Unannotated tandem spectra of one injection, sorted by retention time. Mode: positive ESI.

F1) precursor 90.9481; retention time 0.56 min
m/z = 55.935; 57.935; 58.943; 72.937; 90.948
Height = 15; 8; 6; 100; 80

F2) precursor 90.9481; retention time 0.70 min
m/z = 55.935; 72.937; 90.948
Height = 14; 100; 98

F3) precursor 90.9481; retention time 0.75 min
m/z = 55.935; 72.937; 90.948
Height = 17; 98; 100

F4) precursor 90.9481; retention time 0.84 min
m/z = 55.935; 72.937; 90.948
Height = 17; 100; 92

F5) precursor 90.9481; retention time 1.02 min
m/z = 55.935; 65.039; 72.937; 90.948
Height = 18; 4; 94; 100

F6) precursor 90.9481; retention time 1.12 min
m/z = 55.935; 72.937; 90.948
Height = 18; 100; 86

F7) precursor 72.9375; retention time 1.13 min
m/z = 53.939; 55.054; 55.935; 60.585; 61.410; 64.698; 70.942; 72.937
Height = 8; 8; 65; 4; 4; 3; 16; 100

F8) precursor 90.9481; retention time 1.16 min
m/z = 55.935; 72.937; 90.948
Height = 19; 100; 87

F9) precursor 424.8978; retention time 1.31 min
m/z = 90.977; 220.935; 288.923
Height = 100; 57; 36

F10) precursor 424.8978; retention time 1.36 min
m/z = 90.977; 220.935; 288.923
Height = 100; 63; 37

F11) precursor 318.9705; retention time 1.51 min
m/z = 80.948; 138.907; 203.053
Height = 100; 14; 59

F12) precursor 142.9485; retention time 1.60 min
m/z = 55.018; 67.948; 69.034; 75.920; 124.938; 125.024; 131.956; 142.948
Height = 34; 33; 39; 28; 100; 42; 28; 40

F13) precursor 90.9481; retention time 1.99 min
m/z = 55.935; 59.988; 72.937; 90.948
Height = 14; 5; 100; 83

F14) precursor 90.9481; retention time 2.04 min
m/z = 55.935; 72.937; 82.923; 88.003; 90.948
Height = 18; 100; 5; 5; 79

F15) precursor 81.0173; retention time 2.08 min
m/z = 63.007; 64.014; 64.986; 65.994; 81.017
Height = 16; 6; 5; 100; 50

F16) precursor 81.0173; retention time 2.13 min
m/z = 63.007; 64.015; 65.994; 81.017
Height = 15; 6; 100; 51

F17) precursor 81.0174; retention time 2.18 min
m/z = 63.007; 64.015; 64.986; 65.994; 81.017
Height = 15; 6; 5; 100; 54

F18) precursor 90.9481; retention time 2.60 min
m/z = 55.935; 72.937; 77.072; 90.948
Height = 13; 100; 6; 80

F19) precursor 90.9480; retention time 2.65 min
m/z = 55.935; 72.937; 90.948
Height = 22; 100; 91

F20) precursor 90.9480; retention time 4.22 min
m/z = 55.935; 72.937; 85.881; 90.948
Height = 13; 100; 6; 67

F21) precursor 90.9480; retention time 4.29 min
m/z = 55.935; 57.935; 72.937; 90.948
Height = 15; 7; 100; 78

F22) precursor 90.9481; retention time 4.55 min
m/z = 55.935; 61.004; 72.937; 90.948
Height = 12; 5; 100; 65

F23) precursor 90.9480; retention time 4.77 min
m/z = 55.935; 72.937; 81.999; 90.948
Height = 18; 100; 6; 71

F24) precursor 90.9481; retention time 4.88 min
m/z = 55.935; 56.314; 60.409; 63.529; 65.149; 65.475; 72.937; 90.948
Height = 21; 5; 6; 6; 7; 5; 100; 79

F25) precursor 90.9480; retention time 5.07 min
m/z = 55.935; 71.066; 71.078; 72.937; 90.948
Height = 15; 5; 6; 100; 87

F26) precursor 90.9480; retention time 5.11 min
m/z = 55.935; 72.937; 74.023; 90.948
Height = 18; 100; 6; 68

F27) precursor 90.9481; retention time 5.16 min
m/z = 55.935; 57.935; 72.937; 90.948
Height = 15; 8; 100; 80

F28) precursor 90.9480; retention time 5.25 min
m/z = 55.935; 57.935; 72.937; 90.948
Height = 16; 7; 100; 78

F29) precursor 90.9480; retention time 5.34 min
m/z = 55.935; 57.935; 72.937; 90.948
Height = 13; 6; 100; 62

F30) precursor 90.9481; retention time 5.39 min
m/z = 55.935; 57.935; 72.937; 90.948
Height = 20; 9; 100; 70

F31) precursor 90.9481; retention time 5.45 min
m/z = 55.935; 67.098; 70.104; 72.937; 90.948
Height = 14; 7; 6; 100; 73

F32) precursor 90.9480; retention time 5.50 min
m/z = 55.935; 60.676; 71.211; 72.937; 75.421; 75.516; 83.356; 83.474; 86.855; 90.948
Height = 20; 6; 5; 100; 6; 5; 6; 5; 7; 76

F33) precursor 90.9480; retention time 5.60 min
m/z = 55.935; 67.994; 72.937; 90.948
Height = 20; 4; 100; 74

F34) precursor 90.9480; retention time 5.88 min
m/z = 55.935; 57.935; 57.937; 72.937; 90.948
Height = 16; 12; 4; 100; 65

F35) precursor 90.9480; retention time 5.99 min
m/z = 55.935; 57.935; 62.054; 72.937; 90.948
Height = 14; 5; 5; 100; 75

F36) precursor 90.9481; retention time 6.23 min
m/z = 55.935; 57.037; 72.937; 90.948
Height = 14; 5; 100; 75

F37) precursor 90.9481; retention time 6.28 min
m/z = 55.935; 72.937; 81.879; 90.948
Height = 11; 100; 6; 80

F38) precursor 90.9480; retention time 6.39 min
m/z = 55.935; 58.943; 64.957; 72.937; 90.948
Height = 16; 8; 6; 100; 94

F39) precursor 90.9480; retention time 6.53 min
m/z = 55.935; 57.935; 72.937; 90.948
Height = 14; 9; 100; 80

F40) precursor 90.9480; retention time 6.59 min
m/z = 55.935; 57.935; 58.943; 72.937; 73.028; 90.948
Height = 17; 8; 8; 100; 6; 75

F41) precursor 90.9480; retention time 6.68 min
m/z = 55.935; 57.935; 72.937; 74.955; 90.948
Height = 10; 5; 100; 6; 74

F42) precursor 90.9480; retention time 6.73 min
m/z = 55.935; 57.935; 72.937; 84.978; 90.948
Height = 14; 8; 100; 6; 87

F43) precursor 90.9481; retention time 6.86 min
m/z = 55.935; 57.935; 72.937; 75.946; 90.948
Height = 18; 7; 100; 7; 81

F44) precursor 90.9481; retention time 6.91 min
m/z = 55.935; 57.935; 72.937; 90.948
Height = 20; 6; 100; 72

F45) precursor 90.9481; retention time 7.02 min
m/z = 55.935; 57.935; 72.937; 90.948
Height = 23; 10; 100; 80

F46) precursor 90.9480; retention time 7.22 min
m/z = 55.935; 61.955; 72.937; 77.047; 82.005; 90.948
Height = 22; 7; 100; 5; 5; 67

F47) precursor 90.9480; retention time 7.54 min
m/z = 55.935; 68.037; 72.937; 90.948
Height = 17; 6; 100; 69

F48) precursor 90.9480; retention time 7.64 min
m/z = 55.935; 57.935; 58.943; 72.937; 90.948
Height = 12; 7; 8; 100; 83

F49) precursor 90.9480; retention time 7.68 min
m/z = 53.534; 53.663; 55.935; 57.393; 62.423; 70.424; 71.698; 72.937; 74.341; 90.948
Height = 5; 6; 15; 5; 5; 5; 5; 100; 5; 62

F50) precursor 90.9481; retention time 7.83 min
m/z = 55.935; 57.935; 58.943; 72.937; 90.948
Height = 19; 12; 7; 100; 80

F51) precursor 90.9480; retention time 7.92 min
m/z = 55.935; 57.935; 58.943; 72.937; 90.948
Height = 19; 10; 9; 100; 80

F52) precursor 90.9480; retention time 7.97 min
m/z = 50.903; 55.935; 57.935; 72.937; 90.948
Height = 5; 16; 9; 100; 75

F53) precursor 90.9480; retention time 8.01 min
m/z = 55.935; 57.935; 58.943; 72.937; 90.948
Height = 16; 9; 8; 100; 69

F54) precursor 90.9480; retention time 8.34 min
m/z = 50.932; 55.935; 57.935; 72.937; 90.948
Height = 6; 16; 6; 100; 68

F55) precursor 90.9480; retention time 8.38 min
m/z = 55.935; 57.935; 72.937; 77.010; 90.948
Height = 17; 10; 100; 5; 75

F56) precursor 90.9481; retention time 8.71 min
m/z = 55.935; 57.935; 65.039; 72.937; 90.948
Height = 17; 10; 8; 100; 71

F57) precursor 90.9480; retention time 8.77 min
m/z = 55.935; 57.935; 58.943; 72.937; 90.948
Height = 11; 7; 8; 100; 58

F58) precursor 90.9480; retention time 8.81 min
m/z = 54.974; 55.935; 57.016; 72.937; 90.948
Height = 6; 15; 5; 100; 73

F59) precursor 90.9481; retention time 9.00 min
m/z = 50.813; 55.935; 60.644; 68.490; 72.937; 85.645; 89.252; 90.948
Height = 5; 13; 6; 5; 100; 7; 6; 85

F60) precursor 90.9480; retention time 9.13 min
m/z = 55.935; 58.943; 72.937; 90.948
Height = 16; 10; 100; 62

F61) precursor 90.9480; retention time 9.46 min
m/z = 55.935; 58.943; 59.930; 72.937; 90.948
Height = 16; 7; 4; 100; 57

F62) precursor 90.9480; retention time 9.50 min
m/z = 55.935; 57.935; 72.937; 90.948
Height = 18; 7; 100; 78

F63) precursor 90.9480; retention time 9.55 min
m/z = 55.935; 57.935; 58.943; 72.937; 90.948
Height = 17; 7; 8; 100; 70

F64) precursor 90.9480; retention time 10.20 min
m/z = 55.935; 57.935; 58.943; 59.930; 72.937; 86.998; 90.948
Height = 16; 12; 7; 5; 100; 6; 69

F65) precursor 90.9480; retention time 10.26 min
m/z = 54.057; 55.935; 57.935; 72.937; 90.948
Height = 6; 12; 8; 100; 77

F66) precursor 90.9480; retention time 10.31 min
m/z = 55.935; 57.935; 65.895; 72.937; 90.948
Height = 24; 7; 6; 100; 79

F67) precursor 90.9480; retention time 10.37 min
m/z = 55.935; 57.935; 72.937; 82.973; 90.948
Height = 12; 9; 100; 5; 65

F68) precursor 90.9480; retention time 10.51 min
m/z = 50.935; 55.935; 57.935; 72.937; 90.948
Height = 6; 19; 9; 100; 68

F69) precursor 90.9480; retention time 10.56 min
m/z = 55.935; 57.935; 72.937; 75.946; 90.948
Height = 8; 10; 100; 6; 69

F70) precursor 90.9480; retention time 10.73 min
m/z = 55.075; 55.935; 57.935; 72.937; 90.948
Height = 5; 13; 13; 100; 74

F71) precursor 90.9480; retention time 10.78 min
m/z = 55.935; 64.952; 72.937; 74.082; 90.948
Height = 20; 7; 100; 7; 88

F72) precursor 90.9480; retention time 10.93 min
m/z = 55.935; 57.935; 72.937; 79.010; 90.948
Height = 27; 16; 100; 6; 74

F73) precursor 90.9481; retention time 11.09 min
m/z = 55.935; 57.935; 72.937; 88.959; 90.948
Height = 20; 13; 100; 6; 64

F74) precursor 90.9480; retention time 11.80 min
m/z = 55.935; 57.935; 58.943; 72.937; 90.948
Height = 10; 9; 10; 100; 76

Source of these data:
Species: Mus musculus
Acquired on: Orbitrap ID-X
Preparation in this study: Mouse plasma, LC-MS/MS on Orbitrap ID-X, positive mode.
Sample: material: plasma; treatment: Bothrops atrox venom; method: positive mode, Orbitrap ID-X; time: 24 h
Study: Snake Metabolomics bothrops Daboia
Keywords: Snake Metabolomics
